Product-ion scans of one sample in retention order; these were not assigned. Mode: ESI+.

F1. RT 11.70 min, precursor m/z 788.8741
#Mass, intensity
99.085, 56
117.095, 78
175.135, 47
226.954, 37
388.248, 42
417.269, 67
446.287, 68
447.292, 39
475.306, 74
504.331, 89
533.344, 50
563.381, 61
591.393, 38
621.423, 58
725.834, 42
737.502, 52
740.175, 63
740.507, 66
785.516, 55
786.017, 38
786.522, 39
788.874, 999

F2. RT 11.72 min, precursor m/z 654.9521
#Mass, intensity
117.096, 441
158.966, 533
233.177, 460
389.242, 479
402.261, 435
409.279, 397
424.272, 470
431.277, 561
438.293, 634
438.793, 410
467.309, 482
468.300, 384
496.335, 381
496.831, 381
518.346, 479
518.840, 416
519.336, 451
526.339, 381
576.382, 448
651.425, 438
652.432, 999
652.688, 615

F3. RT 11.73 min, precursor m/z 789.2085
#Mass, intensity
115.079, 40
117.096, 31
157.127, 44
175.136, 53
380.245, 34
389.253, 40
409.271, 36
417.264, 43
438.289, 34
446.289, 32
467.313, 44
475.309, 39
504.328, 55
525.349, 32
563.377, 31
725.834, 44
737.508, 31
740.184, 32
740.510, 35
785.514, 34
786.017, 41
789.208, 999

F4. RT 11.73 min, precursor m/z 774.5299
#Mass, intensity
117.096, 34
175.136, 44
226.952, 58
380.249, 41
409.271, 33
409.771, 35
424.273, 53
438.291, 58
447.293, 34
453.297, 34
467.306, 41
482.316, 49
482.820, 33
496.335, 49
525.354, 37
679.465, 35
725.497, 97
725.834, 133
726.166, 60
726.501, 46
737.502, 49
774.532, 999

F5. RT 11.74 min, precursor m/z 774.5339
#Mass, intensity
99.085, 40
117.095, 42
175.137, 42
226.954, 47
366.234, 33
380.249, 36
424.277, 38
438.288, 36
447.297, 31
453.296, 39
467.308, 44
482.316, 45
496.333, 43
511.338, 36
569.381, 36
621.419, 33
725.500, 100
725.836, 95
726.165, 54
726.505, 36
737.495, 35
774.531, 999

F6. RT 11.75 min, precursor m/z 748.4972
#Mass, intensity
389.252, 20
438.290, 21
525.351, 22
703.978, 32
714.731, 21
725.152, 22
725.422, 35
725.498, 922
725.722, 31
725.834, 999
726.169, 664
726.503, 373
726.830, 177
727.171, 50
727.496, 24
744.494, 49
744.838, 272
745.175, 225
745.511, 181
745.850, 77
746.176, 42
748.507, 20

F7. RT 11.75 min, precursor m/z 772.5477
#Mass, intensity
115.079, 422
117.097, 509
175.137, 420
186.128, 316
226.954, 999
380.246, 312
424.273, 474
438.289, 434
447.296, 334
453.292, 354
467.312, 341
482.314, 388
496.329, 341
511.333, 355
563.372, 382
709.470, 337
725.500, 788
725.833, 819
726.169, 707
767.510, 340
769.527, 337
769.860, 412

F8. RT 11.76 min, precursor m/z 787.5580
#Mass, intensity
115.079, 595
117.096, 661
175.138, 784
389.253, 656
409.266, 715
417.259, 505
438.290, 795
446.287, 906
446.786, 521
467.306, 574
475.311, 526
475.811, 545
496.832, 560
504.331, 999
562.364, 579
563.375, 739
679.462, 877
740.498, 603
784.264, 507
784.523, 709
785.522, 986
786.017, 839

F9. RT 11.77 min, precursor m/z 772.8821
#Mass, intensity
117.095, 663
175.137, 370
186.126, 365
226.954, 703
395.254, 561
424.276, 378
438.288, 569
447.297, 345
453.295, 491
453.804, 321
467.310, 391
482.316, 455
496.328, 550
540.355, 311
563.377, 327
621.419, 414
709.471, 308
725.502, 616
725.838, 999
726.169, 440
737.503, 431
767.509, 408

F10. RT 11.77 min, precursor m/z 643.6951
#Mass, intensity
117.094, 107
157.126, 126
175.134, 108
409.270, 149
410.256, 87
424.278, 94
431.280, 101
433.266, 95
438.286, 171
460.798, 91
467.821, 90
489.327, 127
496.331, 168
496.839, 98
512.326, 89
533.851, 88
554.369, 93
583.400, 109
640.412, 594
640.913, 999
641.419, 381
641.941, 216

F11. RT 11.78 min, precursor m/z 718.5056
#Mass, intensity
117.095, 825
157.126, 332
175.136, 579
186.128, 454
380.249, 413
389.254, 802
409.272, 753
438.291, 999
447.293, 963
467.312, 997
496.332, 630
496.834, 311
505.339, 659
525.352, 626
554.370, 406
563.379, 698
583.395, 341
621.418, 765
679.460, 620
703.721, 312
714.983, 975
715.232, 630

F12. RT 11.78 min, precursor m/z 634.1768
#Mass, intensity
87.049, 38
90.981, 130
117.094, 27
158.968, 156
226.954, 489
373.241, 28
386.245, 29
395.252, 34
401.923, 29
417.281, 26
431.284, 29
432.278, 27
438.293, 40
496.329, 31
511.329, 26
562.375, 30
569.884, 27
621.421, 27
630.677, 56
631.405, 92
632.408, 69
634.177, 999

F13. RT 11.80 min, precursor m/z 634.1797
#Mass, intensity
90.980, 91
158.969, 203
162.056, 27
226.955, 392
227.957, 27
402.255, 43
409.265, 27
447.290, 28
453.301, 27
458.304, 28
460.310, 29
467.311, 51
490.318, 37
497.321, 41
519.339, 33
547.369, 32
554.378, 41
577.385, 31
631.171, 28
631.405, 184
632.407, 88
634.178, 999

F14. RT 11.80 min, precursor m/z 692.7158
#Mass, intensity
99.086, 77
133.090, 74
158.966, 54
216.926, 55
226.956, 111
403.250, 55
432.274, 75
475.302, 53
497.326, 50
512.326, 56
519.336, 78
526.347, 51
562.366, 65
577.379, 53
649.429, 50
677.959, 63
678.453, 54
689.211, 91
689.455, 238
689.708, 100
689.975, 57
692.715, 999

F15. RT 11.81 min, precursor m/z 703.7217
#Mass, intensity
117.094, 55
133.092, 47
158.967, 108
226.955, 463
233.181, 48
362.926, 47
417.270, 68
467.314, 60
467.809, 63
468.304, 72
475.310, 51
496.322, 48
504.327, 44
505.317, 58
554.873, 51
562.367, 93
577.377, 42
657.930, 49
667.453, 47
699.962, 47
700.466, 57
703.720, 999

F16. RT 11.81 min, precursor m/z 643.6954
#Mass, intensity
117.094, 136
133.093, 126
363.204, 133
373.241, 112
409.269, 217
431.282, 155
438.291, 145
439.276, 111
490.327, 182
496.328, 214
504.332, 127
512.315, 142
518.345, 123
525.353, 187
547.356, 131
554.366, 165
583.403, 132
617.919, 114
640.410, 999
640.912, 728
641.413, 549
641.943, 178

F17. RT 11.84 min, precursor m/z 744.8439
#Mass, intensity
87.049, 76
117.096, 61
175.137, 59
389.249, 57
409.270, 65
438.290, 75
447.292, 84
467.308, 109
496.332, 63
505.341, 62
525.354, 72
679.459, 63
725.500, 550
725.832, 644
726.170, 330
726.501, 150
726.836, 82
737.506, 68
740.838, 64
741.179, 149
741.511, 110
744.843, 999

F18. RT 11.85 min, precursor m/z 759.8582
#Mass, intensity
117.095, 46
175.136, 37
226.954, 34
402.261, 36
409.271, 41
431.282, 56
438.292, 48
447.296, 35
460.303, 50
467.312, 36
489.325, 45
496.333, 38
496.836, 35
505.342, 32
518.350, 35
525.351, 38
547.368, 35
554.373, 32
737.503, 37
740.504, 38
756.495, 40
759.856, 999

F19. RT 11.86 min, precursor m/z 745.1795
#Mass, intensity
87.049, 53
117.095, 66
157.109, 47
157.127, 51
380.250, 64
389.253, 48
409.270, 66
409.774, 47
438.289, 102
467.312, 93
467.810, 47
525.355, 88
621.418, 53
679.462, 73
725.502, 372
725.833, 396
726.171, 228
726.500, 102
726.839, 50
737.501, 74
741.512, 51
745.182, 999

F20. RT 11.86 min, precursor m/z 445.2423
#Mass, intensity
90.982, 58
107.971, 63
176.070, 173
341.192, 101
399.238, 334
400.242, 55
443.304, 136
443.337, 204
445.244, 999

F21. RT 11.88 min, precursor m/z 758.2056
#Mass, intensity
117.095, 477
175.137, 673
375.239, 470
380.246, 468
389.253, 549
409.271, 467
431.284, 721
438.290, 758
447.292, 620
460.299, 551
467.312, 670
489.320, 729
496.335, 913
496.834, 444
505.335, 515
518.348, 629
525.355, 507
547.870, 453
621.417, 505
665.439, 592
737.499, 480
756.495, 999

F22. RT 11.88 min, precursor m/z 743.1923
#Mass, intensity
117.095, 181
380.247, 156
389.253, 190
409.270, 178
438.292, 144
447.294, 155
467.311, 193
496.329, 164
505.338, 157
583.395, 125
621.422, 149
679.462, 169
725.501, 359
725.835, 282
726.165, 124
737.500, 152
740.174, 674
740.244, 185
740.508, 999
740.844, 603
741.179, 338
741.507, 126

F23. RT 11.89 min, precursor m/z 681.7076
#Mass, intensity
133.090, 61
157.128, 46
226.954, 40
388.245, 40
417.260, 41
432.769, 35
439.284, 44
468.300, 44
482.315, 38
504.329, 34
519.337, 36
540.356, 43
547.360, 39
555.363, 40
598.402, 44
678.208, 129
678.448, 106
678.963, 47
679.211, 41
679.419, 59
679.461, 73
681.708, 999

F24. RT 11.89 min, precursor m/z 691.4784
#Mass, intensity
117.098, 325
133.090, 259
151.090, 344
158.969, 335
175.137, 373
186.128, 312
216.926, 541
226.953, 999
409.264, 277
417.266, 309
424.272, 275
432.268, 261
437.241, 284
446.290, 353
496.327, 360
505.333, 291
526.351, 286
621.409, 286
657.444, 286
670.956, 291
689.203, 284
689.445, 713

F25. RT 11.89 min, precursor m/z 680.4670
#Mass, intensity
133.090, 116
175.135, 137
226.954, 327
233.177, 132
403.250, 115
424.271, 128
446.284, 115
453.289, 141
461.296, 149
489.323, 136
497.322, 129
519.330, 145
541.338, 128
598.395, 123
667.438, 177
677.409, 999
677.694, 144
677.954, 451
678.209, 322
678.426, 449
678.708, 288
680.469, 176

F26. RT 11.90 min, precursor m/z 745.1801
#Mass, intensity
117.095, 39
380.248, 65
389.251, 46
409.269, 80
438.289, 88
438.794, 40
447.291, 59
467.309, 82
467.814, 44
496.332, 77
496.833, 49
505.334, 44
525.352, 60
554.376, 46
563.375, 41
621.414, 39
679.460, 56
725.497, 81
725.831, 107
726.169, 64
737.499, 55
745.180, 999

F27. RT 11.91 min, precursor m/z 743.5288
#Mass, intensity
117.095, 345
175.137, 241
380.247, 263
389.252, 349
409.269, 404
438.290, 477
447.293, 400
467.309, 554
496.331, 317
505.333, 312
525.351, 365
554.369, 342
563.381, 281
621.420, 302
679.459, 336
725.499, 423
725.834, 428
737.502, 264
740.175, 523
740.248, 311
740.505, 999
740.845, 474

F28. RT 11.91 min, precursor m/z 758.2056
#Mass, intensity
117.095, 848
157.126, 491
175.137, 587
186.126, 573
380.251, 679
402.261, 660
409.268, 900
431.281, 569
433.281, 535
438.290, 642
447.291, 770
460.301, 999
467.311, 699
489.323, 746
491.317, 666
496.330, 532
496.839, 542
525.352, 801
621.422, 498
679.459, 602
737.502, 517
756.500, 878

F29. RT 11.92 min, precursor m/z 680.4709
#Mass, intensity
117.093, 222
133.089, 158
175.136, 189
226.953, 138
417.266, 152
424.279, 128
432.269, 121
439.278, 158
461.296, 141
475.316, 160
482.311, 114
490.310, 118
504.327, 168
505.322, 118
563.370, 123
577.371, 162
677.405, 999
677.959, 193
678.203, 285
678.413, 363
678.447, 291
678.713, 179

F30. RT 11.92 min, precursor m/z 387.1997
#Mass, intensity
80.951, 48
90.983, 48
341.151, 58
341.196, 277
342.193, 64
385.258, 319
387.201, 999

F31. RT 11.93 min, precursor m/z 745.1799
#Mass, intensity
117.095, 49
380.251, 46
389.252, 41
409.268, 74
409.770, 49
438.290, 82
438.791, 59
447.291, 67
467.308, 78
467.811, 54
496.330, 76
496.833, 52
505.335, 64
525.353, 64
554.372, 40
563.375, 47
583.397, 39
679.461, 67
725.502, 40
725.835, 53
737.501, 55
745.180, 999

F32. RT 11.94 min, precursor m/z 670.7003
#Mass, intensity
81.037, 33
90.982, 41
158.969, 38
226.955, 96
417.263, 45
424.277, 33
424.772, 34
431.282, 47
446.287, 39
460.801, 34
475.308, 48
504.333, 51
540.354, 36
548.359, 35
555.364, 43
584.381, 60
606.401, 36
656.447, 37
667.202, 92
667.446, 131
667.696, 68
670.700, 999

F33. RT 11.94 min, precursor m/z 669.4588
#Mass, intensity
87.049, 301
117.094, 198
157.124, 170
158.967, 354
226.954, 999
417.260, 176
424.270, 180
482.309, 175
490.319, 169
497.323, 170
511.832, 195
533.350, 205
540.857, 187
562.367, 171
656.191, 284
666.947, 489
667.107, 352
667.195, 756
667.450, 825
667.693, 239
667.784, 229
667.950, 190

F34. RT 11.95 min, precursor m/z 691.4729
#Mass, intensity
87.047, 337
89.063, 346
99.082, 367
117.093, 481
157.107, 382
158.972, 373
175.138, 530
216.924, 394
226.954, 665
409.263, 484
438.293, 385
447.295, 578
467.309, 367
482.317, 352
496.329, 479
518.347, 400
583.390, 472
621.416, 518
670.951, 806
671.201, 999
689.219, 352
689.443, 746

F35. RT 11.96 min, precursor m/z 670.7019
#Mass, intensity
87.050, 38
117.096, 29
158.968, 45
226.955, 41
395.251, 38
417.262, 31
453.299, 36
463.295, 32
482.319, 42
489.322, 32
497.314, 27
533.350, 37
548.358, 41
554.385, 28
591.894, 27
634.432, 34
667.107, 33
667.187, 50
667.451, 86
667.702, 39
668.453, 43
670.702, 999

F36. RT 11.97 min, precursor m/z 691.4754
#Mass, intensity
117.095, 360
158.971, 524
166.094, 363
186.129, 416
226.952, 999
380.251, 422
409.272, 372
438.789, 338
447.295, 577
467.314, 391
489.330, 326
496.331, 407
520.312, 425
525.352, 506
526.357, 500
670.716, 478
670.954, 946
671.196, 527
671.458, 425
679.462, 534
688.475, 366
689.450, 716

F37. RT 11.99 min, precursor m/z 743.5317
#Mass, intensity
117.096, 707
175.137, 518
186.128, 502
380.250, 623
389.252, 657
409.272, 689
438.291, 999
438.794, 555
447.295, 719
467.311, 836
467.814, 503
496.332, 820
496.836, 485
505.338, 688
525.355, 671
554.372, 574
563.378, 730
583.392, 417
621.419, 625
679.464, 700
737.503, 904
740.503, 425

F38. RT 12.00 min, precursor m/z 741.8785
#Mass, intensity
117.095, 603
186.128, 478
380.249, 712
389.251, 497
409.270, 999
438.290, 949
438.793, 597
447.294, 899
467.313, 980
467.814, 563
496.332, 910
496.833, 538
505.336, 677
525.354, 705
525.856, 439
554.374, 592
563.376, 642
621.419, 630
679.463, 692
737.504, 806
738.510, 485
740.246, 509

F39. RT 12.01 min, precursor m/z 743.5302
#Mass, intensity
117.095, 711
175.136, 363
186.128, 398
380.249, 550
389.255, 484
409.270, 764
438.289, 999
438.790, 409
447.295, 777
467.310, 882
467.812, 487
496.331, 777
496.833, 464
505.337, 790
525.352, 708
554.377, 480
563.377, 597
621.417, 608
679.460, 640
737.502, 881
738.509, 370
740.502, 345

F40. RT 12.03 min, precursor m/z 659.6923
#Mass, intensity
115.079, 35
158.969, 34
216.927, 49
226.955, 37
424.271, 39
431.281, 35
453.301, 38
460.305, 32
468.796, 30
475.310, 42
482.316, 38
483.313, 30
511.333, 32
533.344, 32
562.379, 31
584.885, 32
637.410, 39
656.193, 51
656.451, 64
656.690, 54
656.946, 31
659.696, 999

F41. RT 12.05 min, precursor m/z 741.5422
#Mass, intensity
117.096, 375
175.138, 434
351.229, 359
380.250, 469
389.253, 488
409.269, 723
409.771, 341
438.290, 948
438.791, 339
447.294, 649
467.312, 999
467.813, 500
496.333, 700
496.833, 501
505.337, 448
525.353, 658
525.854, 379
554.376, 466
583.393, 425
621.423, 524
679.460, 652
737.507, 594

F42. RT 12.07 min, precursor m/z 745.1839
#Mass, intensity
117.095, 42
380.249, 51
389.253, 55
409.271, 89
409.776, 35
438.292, 90
438.791, 38
447.296, 74
467.312, 90
467.814, 49
496.334, 84
496.835, 44
505.337, 51
525.353, 74
525.856, 41
554.374, 47
563.378, 45
583.398, 41
621.420, 50
679.464, 66
737.504, 69
745.184, 999

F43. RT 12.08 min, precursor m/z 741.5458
#Mass, intensity
175.137, 463
351.230, 411
380.250, 690
389.255, 574
409.271, 854
409.773, 466
438.292, 954
438.793, 475
447.296, 764
467.313, 999
467.814, 528
496.333, 765
496.836, 560
505.338, 647
525.355, 720
525.853, 419
554.373, 640
563.380, 451
583.399, 434
621.421, 597
679.464, 710
737.509, 674

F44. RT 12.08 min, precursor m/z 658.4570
#Mass, intensity
117.096, 522
216.926, 543
226.956, 951
395.252, 508
402.260, 508
467.316, 539
475.311, 805
482.821, 477
483.309, 681
497.322, 736
505.334, 574
519.335, 470
525.356, 574
554.370, 674
569.384, 501
579.376, 512
591.399, 494
612.413, 563
655.431, 608
655.945, 474
656.196, 684
656.443, 999

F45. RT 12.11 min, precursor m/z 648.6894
#Mass, intensity
226.956, 53
373.242, 54
380.252, 41
388.244, 43
395.262, 51
403.251, 44
409.271, 45
432.276, 45
490.312, 41
490.812, 41
504.329, 77
525.349, 55
533.356, 41
612.387, 41
620.414, 42
645.431, 51
645.484, 49
645.684, 69
646.193, 59
646.433, 160
646.926, 62
648.690, 999

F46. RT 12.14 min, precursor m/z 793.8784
#Mass, intensity
99.085, 46
117.095, 59
157.125, 40
172.113, 48
175.137, 65
186.128, 45
366.235, 41
389.253, 53
409.272, 75
409.767, 49
419.262, 44
438.287, 58
453.297, 84
467.317, 69
496.335, 57
511.340, 40
525.350, 58
679.462, 42
744.857, 63
745.181, 82
745.520, 55
793.878, 999

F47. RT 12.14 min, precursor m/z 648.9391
#Mass, intensity
117.096, 93
373.235, 49
409.278, 66
424.272, 51
424.780, 55
429.281, 51
438.284, 58
453.295, 93
482.316, 42
489.319, 63
490.308, 41
496.832, 46
547.374, 41
562.375, 42
620.413, 54
621.417, 56
645.440, 80
645.690, 69
646.425, 95
646.926, 51
647.436, 207
648.940, 999

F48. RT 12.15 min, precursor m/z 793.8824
#Mass, intensity
115.080, 36
117.096, 76
175.137, 36
186.128, 36
409.267, 55
419.264, 67
424.275, 67
438.289, 60
447.295, 52
453.296, 47
453.798, 37
467.312, 70
482.319, 66
496.337, 49
505.336, 50
511.336, 53
525.356, 46
563.380, 47
679.457, 41
744.851, 59
745.184, 95
793.880, 999

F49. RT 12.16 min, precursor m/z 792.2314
#Mass, intensity
99.086, 714
117.093, 884
157.126, 794
175.136, 547
186.128, 637
233.180, 578
395.253, 534
409.267, 775
419.268, 708
424.277, 817
438.285, 626
453.294, 999
477.301, 588
482.316, 641
511.337, 691
511.828, 555
621.423, 677
679.463, 605
737.503, 557
744.853, 565
745.184, 827
767.517, 557

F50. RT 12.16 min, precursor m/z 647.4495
#Mass, intensity
99.088, 532
409.266, 694
432.274, 629
435.257, 610
446.284, 824
453.291, 532
475.309, 746
483.323, 668
490.329, 539
511.342, 539
533.349, 895
540.362, 525
540.853, 558
554.373, 610
583.397, 895
598.392, 863
612.419, 584
620.418, 642
644.683, 642
644.940, 999
645.182, 733
645.688, 792

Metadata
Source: Mus musculus
Mass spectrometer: impact
Latitude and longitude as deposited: 32.84 N, 117.26 W
Method: LC-MS C18 positive ESI, maXis Impact
Extract: 50% methanol
Health: healthy
Material: feces
Treatment: uninfected control
Infection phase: post
Time: day 10 post-infection
Tags: Chagas, fecal, Trypanosoma cruzi
MassIVE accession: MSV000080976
